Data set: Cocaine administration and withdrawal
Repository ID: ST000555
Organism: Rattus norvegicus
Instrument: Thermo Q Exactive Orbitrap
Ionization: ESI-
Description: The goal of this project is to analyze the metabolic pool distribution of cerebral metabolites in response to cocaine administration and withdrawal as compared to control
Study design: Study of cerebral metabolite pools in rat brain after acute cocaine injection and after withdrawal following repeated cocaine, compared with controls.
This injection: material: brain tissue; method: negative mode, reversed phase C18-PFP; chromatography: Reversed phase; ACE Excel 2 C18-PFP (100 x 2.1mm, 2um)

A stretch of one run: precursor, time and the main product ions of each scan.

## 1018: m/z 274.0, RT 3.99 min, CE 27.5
200.1 2
229.0 7
230.2 100
231.3 5

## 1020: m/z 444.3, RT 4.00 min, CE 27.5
128.0 15
146.0 13
181.0 15
225.0 14
297.4 11
314.1 39
315.2 55
316.2 9
338.3 4
357.1 4
369.3 8
382.0 12
382.9 10
400.3 100
401.3 29
425.1 6
426.3 80
427.2 25

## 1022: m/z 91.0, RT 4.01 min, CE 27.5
59.0 4
71.0 6
89.0 5
91.0 100

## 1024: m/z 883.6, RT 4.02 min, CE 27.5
536.4 3
632.5 5
673.5 3
708.4 2
752.4 100
753.5 36

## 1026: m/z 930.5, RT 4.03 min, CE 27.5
472.2 7
487.3 25
837.8 15
843.5 18
876.0 26
880.2 27
880.9 12
885.9 100
886.6 88
889.7 65
890.7 22
906.7 8
908.1 9
908.8 21
912.4 43
913.2 32
914.3 13
918.5 33

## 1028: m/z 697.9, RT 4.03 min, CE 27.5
429.8 2
457.3 3
472.5 5
605.0 2
659.8 8
664.5 100
665.5 4
680.4 3
684.1 8
685.0 2
686.4 2

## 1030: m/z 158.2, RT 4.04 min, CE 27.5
157.1 5
158.2 100

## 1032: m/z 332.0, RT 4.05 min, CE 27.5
119.9 3
167.1 5
211.1 14
245.1 100
246.1 2
313.3 3

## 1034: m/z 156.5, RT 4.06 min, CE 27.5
111.1 1
112.1 1
113.0 1
137.1 1
138.1 1
156.4 100

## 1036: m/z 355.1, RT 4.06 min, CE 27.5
193.0 5
237.1 28
267.3 3
311.2 100

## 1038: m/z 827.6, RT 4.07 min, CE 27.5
474.0 6
493.6 6
503.8 11
597.1 3
732.2 4
740.8 12
741.6 6
747.1 7
748.1 3
756.1 100
757.0 18
779.2 16
780.0 4
797.8 6
810.9 7
812.2 3
815.3 10
816.0 13

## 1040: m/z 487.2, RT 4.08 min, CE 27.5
167.1 84
323.1 95
324.3 100
331.0 30
342.3 23
357.2 26
386.3 22
411.2 33
419.4 22
425.3 22
427.3 38
442.1 82
443.0 75
444.3 30
456.1 31
458.1 48
468.2 87
469.4 87

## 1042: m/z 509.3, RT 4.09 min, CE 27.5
389.3 30
390.4 11
447.3 3
473.3 13
474.3 3
491.3 100
492.4 29

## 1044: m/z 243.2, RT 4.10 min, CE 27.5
79.0 100
151.9 2
181.0 6
197.1 3
198.5 7
199.4 3
200.2 3
213.0 5
225.1 6
227.1 3

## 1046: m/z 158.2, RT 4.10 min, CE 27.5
139.1 1
158.2 100

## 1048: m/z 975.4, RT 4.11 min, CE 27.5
487.2 100
567.3 39

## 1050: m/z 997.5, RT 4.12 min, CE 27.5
509.3 25
571.2 2
589.2 100
590.3 7

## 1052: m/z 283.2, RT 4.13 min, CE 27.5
221.1 100
222.2 14
265.2 68
266.2 10

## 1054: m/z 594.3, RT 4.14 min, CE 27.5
478.3 4
496.3 58
497.3 17
514.3 33
515.3 11
528.4 2
576.2 100
577.4 28

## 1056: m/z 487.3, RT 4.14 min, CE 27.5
229.1 15
323.5 31
324.1 40
325.3 16
326.2 19
356.0 13
357.2 31
398.8 16
413.4 50
418.2 25
441.8 15
442.4 29
444.1 24
450.3 21
468.6 85
469.4 100
470.2 39
471.3 17

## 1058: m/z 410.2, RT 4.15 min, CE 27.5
128.0 19
281.1 83
282.3 13
305.3 4
366.2 17
392.2 100
393.3 16

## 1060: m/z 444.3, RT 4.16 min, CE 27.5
127.9 31
146.1 35
194.0 3
271.3 28
272.2 5
299.2 3
314.3 16
315.3 54
316.2 13
354.2 9
382.4 4
399.2 4
400.2 61
401.2 23
414.4 3
425.6 10
426.2 100
427.3 25

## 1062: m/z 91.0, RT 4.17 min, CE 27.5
59.0 4
71.0 9
88.9 3
90.9 100

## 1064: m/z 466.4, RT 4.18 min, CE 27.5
168.0 100
169.1 6
202.9 3
267.2 3
297.4 3
299.1 54
300.2 16
378.2 8
379.3 5
403.3 3
404.1 5
407.1 3
422.2 40
423.2 13
433.3 3
436.4 4
448.2 98
449.2 23

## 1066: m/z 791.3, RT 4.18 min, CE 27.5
766.7 100
767.5 5
770.4 2
771.1 2
776.3 18
776.9 30

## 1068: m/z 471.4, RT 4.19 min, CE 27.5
277.4 4
321.3 5
339.3 16
352.3 44
353.3 13
356.3 32
357.5 9
381.4 2
396.3 100
397.3 29
409.3 68
410.4 11
414.3 11
415.2 2
427.3 64
428.4 13
453.3 54
454.5 11

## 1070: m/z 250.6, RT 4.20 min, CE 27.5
97.0 32
137.2 12
153.3 10
179.0 22
188.9 48
193.2 7
205.0 23
206.1 38
206.7 100
208.2 16
216.0 7
218.1 10
218.9 18
220.1 17
231.9 8
233.0 30
235.1 34
236.2 9

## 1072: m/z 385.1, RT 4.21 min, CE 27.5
305.1 100
306.2 18

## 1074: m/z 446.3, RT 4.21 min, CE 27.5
127.9 25
128.9 2
146.0 8
255.2 2
262.2 3
273.2 21
274.2 5
316.5 4
317.2 17
318.2 2
384.3 8
401.2 2
402.3 56
403.4 14
407.1 8
427.5 16
428.2 100
429.2 25

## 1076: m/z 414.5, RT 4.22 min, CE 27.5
277.4 7
321.3 9
322.4 4
333.2 3
334.3 4
338.1 5
339.3 63
340.4 10
352.3 68
353.3 13
355.1 10
357.4 11
358.4 5
370.3 46
371.5 8
395.1 3
396.3 100
397.3 28

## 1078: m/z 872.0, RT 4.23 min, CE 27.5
733.9 22
772.2 49
776.0 16
782.0 30
788.4 37
798.1 38
827.4 15
845.7 46
846.4 17
849.8 29
851.8 74
852.6 37
853.4 16
855.6 76
856.3 61
859.8 17
861.6 100
862.4 28

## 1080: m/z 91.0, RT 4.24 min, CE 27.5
59.0 5
70.9 6
75.1 1
88.9 4
91.0 100

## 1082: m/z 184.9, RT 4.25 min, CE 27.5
84.7 2
89.0 32
97.1 19
110.9 8
115.0 18
123.0 5
129.0 5
139.3 13
140.1 8
141.1 100
152.2 5
153.0 5
156.1 4
156.9 6
165.2 5
166.1 2
166.9 25
185.1 27

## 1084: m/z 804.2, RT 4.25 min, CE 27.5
725.0 12
735.1 17
763.4 53
764.3 11
767.3 9
769.1 6
773.4 88
774.5 6
777.3 7
778.2 6
779.3 65
780.1 31
783.5 48
784.3 22
787.9 28
789.3 100
790.2 33
794.0 53

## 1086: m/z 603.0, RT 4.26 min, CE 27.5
591.9 100

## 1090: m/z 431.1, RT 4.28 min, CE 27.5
159.9 100
160.9 11
161.9 6
244.0 7
288.3 11
304.2 40
305.2 7
325.1 7
326.2 5
343.2 5
386.3 11
387.2 9
388.3 4
391.1 9
400.4 4
407.9 6
412.0 11
413.2 12

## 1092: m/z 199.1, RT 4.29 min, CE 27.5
59.0 4
95.1 3
122.9 4
137.1 17
139.0 4
151.0 3
153.3 4
154.1 4
155.1 27
156.1 3
166.0 7
166.9 17
171.1 4
181.0 66
182.1 5
182.9 6
185.2 4
199.1 100

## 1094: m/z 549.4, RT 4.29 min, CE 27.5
233.1 3
305.3 2
415.4 2
463.4 100
464.4 36
487.4 74
488.5 25
505.4 4
506.4 3
530.2 3
531.4 54
532.5 13

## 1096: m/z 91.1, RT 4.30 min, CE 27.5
58.9 4
71.0 9
88.9 3
90.9 100

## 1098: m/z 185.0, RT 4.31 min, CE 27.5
68.9 4
89.0 10
97.0 6
109.1 2
110.8 3
115.0 10
126.9 8
138.9 8
140.2 5
141.1 59
143.1 3
153.0 6
155.1 4
157.2 4
165.9 3
167.1 100
185.1 40

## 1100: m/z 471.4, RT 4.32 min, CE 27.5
277.3 5
334.3 4
339.3 11
352.4 22
353.5 10
356.3 26
357.3 4
378.4 4
396.3 100
397.4 22
409.3 53
410.4 5
414.4 6
427.4 51
428.3 17
452.1 9
453.2 53
454.3 21

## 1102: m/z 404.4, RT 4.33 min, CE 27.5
301.3 12
302.3 3
329.2 4
360.2 100
361.3 27
385.2 3
386.4 3

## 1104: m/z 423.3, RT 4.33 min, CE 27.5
154.0 41
166.9 6
334.2 6
360.9 9
377.2 6
378.1 28
379.0 10
380.1 9
390.1 11
391.6 8
392.3 9
394.3 6
401.4 6
404.2 20
405.2 100
406.3 28
407.2 9
414.2 7

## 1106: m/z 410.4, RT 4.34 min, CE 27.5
127.9 34
129.0 2
145.9 6
154.0 6
252.1 5
281.1 100
282.2 17
323.4 2
341.9 2
365.5 5
366.2 16
367.2 3
391.2 6
392.3 6
393.3 4
401.9 2

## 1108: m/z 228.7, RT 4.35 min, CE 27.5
111.2 4
127.1 3
141.1 5
155.1 5
156.8 6
166.9 11
167.8 4
183.2 11
184.3 20
185.0 45
186.0 6
188.9 100
197.0 12
200.5 4
209.1 5
210.0 15
211.0 17
213.9 7

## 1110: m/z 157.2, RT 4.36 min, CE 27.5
71.0 1
84.0 1
97.1 1
99.0 1
101.0 1
112.0 1
113.0 6
114.0 1
129.0 1
139.0 4
157.0 100

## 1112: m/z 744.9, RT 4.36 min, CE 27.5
531.6 2
593.8 4
666.2 2
683.3 2
697.3 7
699.6 9
701.0 3
703.6 6
709.6 12
710.4 2
728.8 5
733.2 7
734.9 100
735.5 38

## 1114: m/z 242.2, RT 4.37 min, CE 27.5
74.0 4
86.0 12
167.1 19
180.0 100
181.1 10
196.9 2
198.0 22
199.2 3
213.0 7
223.3 2
224.0 15
225.1 6

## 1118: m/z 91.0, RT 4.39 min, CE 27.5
59.0 5
70.9 7
88.9 2
90.9 100

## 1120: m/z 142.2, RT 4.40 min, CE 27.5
71.0 1
97.0 2
97.9 1
99.0 2
102.0 1
108.9 1
113.0 1
114.0 1
123.0 2
124.9 3
127.1 2
127.9 1
142.2 100

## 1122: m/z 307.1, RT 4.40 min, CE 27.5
233.1 4
245.2 3
257.1 3
259.1 100
260.2 18
261.2 87
262.2 13
263.0 8
279.1 11
289.1 4

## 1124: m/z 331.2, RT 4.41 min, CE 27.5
161.9 42
163.1 3
189.2 7
199.2 2
243.2 36
244.2 3
253.1 5
269.2 65
270.3 8
287.2 100
288.3 16
312.3 2
313.3 32
314.3 5

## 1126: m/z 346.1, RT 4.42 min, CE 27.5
266.0 100
267.1 17

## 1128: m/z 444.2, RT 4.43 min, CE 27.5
127.9 46
146.0 84
147.0 7
225.0 5
253.2 9
271.2 27
272.2 10
314.4 32
315.2 73
316.3 12
381.2 5
382.3 15
385.5 4
400.2 70
401.2 17
425.0 8
426.1 100
427.2 42

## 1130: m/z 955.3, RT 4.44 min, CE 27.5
922.9 6
926.1 3
929.1 19
931.7 18
934.0 12
934.6 5
937.1 13
937.8 100
940.5 9

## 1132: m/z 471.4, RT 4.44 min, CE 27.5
154.1 20
235.0 17
352.1 19
367.3 41
376.5 33
388.3 17
391.2 21
395.2 41
396.1 38
402.0 25
409.2 25
426.4 85
427.3 44
428.2 99
439.7 30
452.1 75
453.3 34
454.2 100

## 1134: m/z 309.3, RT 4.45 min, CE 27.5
247.2 100
248.3 16
265.3 4
291.2 53
292.2 11

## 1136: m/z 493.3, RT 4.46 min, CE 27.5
199.1 2
300.0 2
373.3 22
374.5 6
404.4 3
429.9 2
431.2 7
448.0 3
449.3 8
450.3 4
457.3 2
458.1 4
460.3 3
466.1 3
474.7 22
475.3 100
476.3 38
493.0 5

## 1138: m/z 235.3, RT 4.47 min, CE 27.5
78.9 100
112.1 5
162.2 4
163.1 9
170.0 9
171.1 11
177.1 16
178.1 16
188.7 4
191.0 61
191.9 22
200.2 5
204.3 5
206.9 10
216.0 12
217.1 5
220.2 86
221.2 7

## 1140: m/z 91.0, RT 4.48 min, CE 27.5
59.0 5
71.0 5
75.0 1
89.0 3
90.9 100

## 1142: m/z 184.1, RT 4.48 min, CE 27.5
68.9 6
85.0 5
88.9 40
93.0 7
100.8 9
109.0 19
112.8 5
120.8 6
129.1 7
139.0 100
140.1 8
141.0 29
152.8 8
154.5 9
165.0 55
166.1 6
167.0 11
184.1 8

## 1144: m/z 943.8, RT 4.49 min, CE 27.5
618.6 18
619.6 22
620.3 100
621.3 31
622.5 11
638.7 8
739.6 12
761.0 23
761.7 50
810.5 9
811.6 9
849.0 24
851.4 8
870.8 62
899.8 9
907.4 20
912.7 14
934.8 12

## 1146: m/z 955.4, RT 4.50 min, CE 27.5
618.5 4
642.3 5
893.0 2
919.9 5
925.3 5
928.6 13
930.5 2
931.7 4
933.9 17
937.5 100
938.5 4
940.4 10

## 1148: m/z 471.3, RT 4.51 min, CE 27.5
195.2 10
293.3 11
342.7 6
353.2 7
357.3 9
367.3 5
381.3 7
393.3 6
397.1 7
402.0 6
408.1 6
426.1 38
428.3 12
433.5 8
445.3 7
452.6 20
453.4 100
454.3 35

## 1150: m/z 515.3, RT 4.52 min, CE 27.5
393.4 3
411.3 29
412.3 7
497.3 100
498.3 25

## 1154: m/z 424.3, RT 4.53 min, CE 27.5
128.0 23
295.1 74
296.3 7
355.2 9
379.3 17
380.3 28
381.1 4
406.2 100
407.3 21

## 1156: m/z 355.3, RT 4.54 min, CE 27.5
177.0 16
191.1 12
203.1 10
231.2 11
269.3 18
281.2 19
283.2 17
297.2 14
305.2 26
307.1 64
308.2 11
309.2 84
310.1 21
311.2 100
312.3 28
337.2 88
338.3 17
353.2 9

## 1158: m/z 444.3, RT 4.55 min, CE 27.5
128.0 22
146.1 49
181.1 6
225.1 12
225.9 3
271.3 18
314.2 32
315.2 31
339.4 5
356.3 4
371.4 5
382.2 7
399.3 4
400.4 92
401.3 24
425.2 7
426.3 100
427.3 20

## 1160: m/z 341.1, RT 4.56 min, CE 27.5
223.2 100
241.2 4
296.2 2
297.1 22
298.3 14
323.2 3
324.4 2

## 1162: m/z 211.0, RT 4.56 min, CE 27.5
154.0 100
167.1 49
192.0 2

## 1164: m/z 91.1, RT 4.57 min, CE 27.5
59.0 5
70.9 5
88.8 3
90.9 100

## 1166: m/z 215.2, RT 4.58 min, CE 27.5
85.0 5
113.0 9
169.1 100
170.2 12
171.1 6
179.1 7
195.1 6
197.1 12
198.2 2
215.2 6

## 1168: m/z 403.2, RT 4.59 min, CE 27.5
125.1 3
143.0 9
149.0 3
160.9 4
179.0 7
223.1 100
224.2 8
286.4 3
297.1 3
301.0 7
323.2 3
335.1 5
358.3 7
359.1 6
360.3 3
384.1 4
385.2 9
402.9 7

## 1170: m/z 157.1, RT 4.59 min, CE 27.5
113.0 1
139.0 1
157.0 100
